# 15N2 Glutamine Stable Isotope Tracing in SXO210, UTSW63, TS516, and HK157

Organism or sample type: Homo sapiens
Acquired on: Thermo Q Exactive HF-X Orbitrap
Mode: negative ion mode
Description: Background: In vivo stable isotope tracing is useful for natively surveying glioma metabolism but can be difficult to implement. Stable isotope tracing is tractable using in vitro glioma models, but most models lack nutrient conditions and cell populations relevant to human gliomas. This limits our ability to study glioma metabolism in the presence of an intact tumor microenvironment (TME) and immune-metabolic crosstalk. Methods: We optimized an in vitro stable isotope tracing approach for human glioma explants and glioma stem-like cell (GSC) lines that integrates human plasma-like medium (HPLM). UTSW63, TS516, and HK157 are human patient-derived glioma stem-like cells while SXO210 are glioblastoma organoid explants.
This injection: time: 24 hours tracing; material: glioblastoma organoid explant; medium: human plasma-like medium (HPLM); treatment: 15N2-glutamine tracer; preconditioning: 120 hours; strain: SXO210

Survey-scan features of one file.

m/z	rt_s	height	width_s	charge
165.015	213	2.2e5	25	-
159.102	213	2.1e5	10	-
147.066	213	2.0e5	15	-
248.054	213	1.8e5	25	-
438.299	213	1.7e5	5	-
153.056	213	1.6e5	13	-
257.103	213	1.6e5	17	-
203.129	213	1.6e5	61	-
285.098	213	1.5e5	14	-
248.064	213	1.5e5	8	-
175.061	213	1.3e5	43	-
643.289	213	1.3e5	7	-
597.304	214	9.8e5	8	1
189.113	214	9.4e5	6	-
143.071	214	9.4e5	34	-
349.202	214	9.1e5	8	1
180.046	214	8.0e5	7	-
201.077	214	7.6e5	8	-
450.257	214	7.6e5	6	2
245.103	214	7.4e5	7	-
621.305	214	7.1e5	7	-
135.045	214	7.0e5	7	-
187.061	214	6.9e5	48	-
226.145	214	6.6e5	6	-
185.075	214	6.6e5	6	-
391.285	214	6.4e5	9	1
452.278	214	5.8e5	8	1
142.957	214	5.1e5	16	-
213.077	214	4.9e5	11	-
436.283	214	4.6e5	11	-
259.118	214	4.5e5	8	-
449.249	214	4.5e5	7	2
134.007	214	4.4e5	6	-
445.296	214	4.2e5	10	-
258.171	214	4.1e5	7	-
291.160	214	4.0e5	10	-
571.289	214	4.0e5	7	-
461.249	214	3.4e5	7	-
199.061	214	3.4e5	8	-
244.155	214	3.4e5	6	-
183.066	214	3.3e5	9	-
123.056	214	3.1e5	10	-
182.155	214	3.0e5	5	-
127.040	214	2.9e5	14	-
169.087	214	2.9e5	10	-
184.504	214	2.9e5	11	-
357.228	214	2.7e5	7	-
141.092	214	2.7e5	10	-
179.035	214	2.7e5	10	-
595.289	214	2.5e5	7	-
231.087	214	2.5e5	13	-
358.223	214	2.5e5	8	-
299.223	214	2.5e5	17	-
429.207	214	2.4e5	8	-
229.072	214	2.4e5	11	-
273.134	214	2.1e5	13	-
135.916	214	2.1e5	11	-
243.124	214	2.1e5	14	-
197.082	214	2.0e5	17	-
241.004	214	1.9e5	7	-
164.981	214	1.9e5	13	-
215.129	214	1.8e5	6	-
393.195	214	1.7e5	9	-
217.108	214	1.7e5	8	-
152.072	214	1.6e5	15	-
271.119	214	1.6e5	11	-
313.238	214	1.6e5	7	-
260.129	214	1.6e5	8	-
927.537	214	1.5e5	7	-
135.942	214	1.5e5	18	-
139.076	214	1.2e5	9	-
124.991	215	9.9e5	7	-
300.181	215	8.9e5	7	1
227.056	215	7.9e5	8	-
127.076	215	7.2e5	7	-
173.118	215	6.7e5	21	-
321.220	215	6.6e5	11	1
316.213	215	6.2e5	7	-
256.155	215	4.5e5	8	-
240.124	215	4.4e5	5	-
215.092	215	4.4e5	10	-
83.025	215	4.3e5	8	-
161.045	215	3.1e5	5	-
145.050	215	2.9e5	22	-
427.218	215	2.8e5	5	-
815.565	215	2.7e5	10	-
339.229	215	2.6e5	10	-
201.113	215	2.5e5	43	-
229.108	215	2.1e5	14	-
169.050	215	1.8e5	15	-
92.051	215	1.6e5	5	-
215.056	215	1.6e5	10	-
186.113	215	1.5e5	21	-
435.252	215	1.4e5	10	-
224.093	215	1.4e5	19	-
111.009	215	1.3e5	18	-
275.150	215	1.3e5	8	-
137.036	215	1.1e5	13	-
343.212	216	7.2e5	11	1
568.268	216	5.7e5	6	-
204.981	216	4.9e5	7	-
148.906	216	4.6e5	7	-
202.108	216	4.3e5	6	-
96.960	216	4.3e5	13	-
570.284	216	3.3e5	6	-
572.300	216	3.2e5	6	-
254.140	216	2.8e5	8	-
365.164	216	2.6e5	10	-
177.059	216	2.0e5	6	-
111.044	216	1.6e5	13	-
94.985	216	1.3e5	18	-
173.045	218	3.8e5	11	-
546.284	218	3.6e5	6	-
220.049	218	2.3e5	7	-
437.267	218	2.2e5	9	-
100.985	218	1.9e5	131	-
134.047	218	1.7e5	29	-
335.190	218	1.7e5	7	-
192.088	218	1.4e5	13	-
156.066	218	1.4e5	10	-
862.560	218	9.6e4	5	-
87.618	218	9.1e4	8	-
808.513	218	8.5e4	9	-
383.192	219	2.2e5	9	-
224.165	219	2.2e5	34	-
180.878	219	1.4e5	6	-
450.359	219	1.2e5	10	-
426.286	220	3.6e5	14	1
178.880	220	3.1e5	17	-
80.012	220	1.6e5	14	-
139.975	220	1.4e5	90	-
178.067	220	1.0e5	14	-
99.045	220	8.4e4	24	-
206.047	220	7.6e4	86	-
187.001	220	7.2e4	17	-
240.059	220	6.6e4	44	-
422.327	221	4.0e5	14	1
122.072	221	1.6e5	17	-
168.989	221	1.1e5	101	-
151.040	221	1.0e5	12	-
178.054	221	7.0e4	35	-
179.002	222	1.6e5	13	-
424.307	222	1.6e5	14	-
144.975	222	1.2e5	119	-
816.576	222	6.6e4	18	-
302.928	222	6.5e4	65	-
467.220	222	5.6e4	22	-
400.262	222	5.4e4	10	-
360.239	223	6.4e5	18	1
126.936	223	8.0e4	10	-
105.960	223	5.7e4	15	-
148.906	224	3.9e5	12	-
119.976	224	1.8e5	13	-
351.148	224	1.2e5	15	-
357.239	224	5.9e4	13	-
172.069	224	5.2e4	9	-
124.003	224	5.0e4	9	-
159.066	226	4.9e5	14	-
110.998	226	8.2e4	12	-
257.240	226	7.6e4	67	-
224.028	226	4.8e4	73	-
220.936	226	4.6e4	12	-
97.066	227	3.8e5	12	-
371.059	227	3.0e5	15	1
255.237	227	1.1e5	21	-
122.967	227	5.3e4	45	-
261.134	228	8.3e5	14	1
339.166	228	1.4e5	12	-
225.222	228	1.0e5	9	-
158.127	228	5.9e4	95	-
162.077	229	2.1e5	14	-
185.154	229	8.1e4	56	-
111.022	229	7.4e4	12	-
127.004	229	5.1e4	17	-
255.157	229	4.7e4	96	-
155.004	230	1.4e5	17	-
277.083	230	8.0e4	13	-
182.988	230	5.1e4	78	-
124.004	230	5.0e4	14	-
196.900	230	4.6e4	42	-
137.940	231	9.9e5	9	-
126.953	231	8.9e4	13	-
438.322	231	7.4e4	13	-
150.989	231	5.8e4	12	-
118.051	233	1.1e5	12	-
101.080	233	5.8e4	12	-
157.006	233	5.3e4	9	-
95.986	234	9.0e4	81	-
167.836	235	1.7e5	36	-
164.986	235	1.4e5	22	-
169.833	235	1.4e5	38	-
155.874	235	9.2e4	7	-
171.832	235	8.1e4	24	-
134.894	235	7.7e4	31	-
311.295	235	6.1e4	77	-
158.912	235	5.7e4	13	-
165.023	235	5.5e4	20	-
476.164	235	4.9e4	7	-
229.038	236	1.7e5	13	-
210.992	236	8.7e4	19	-
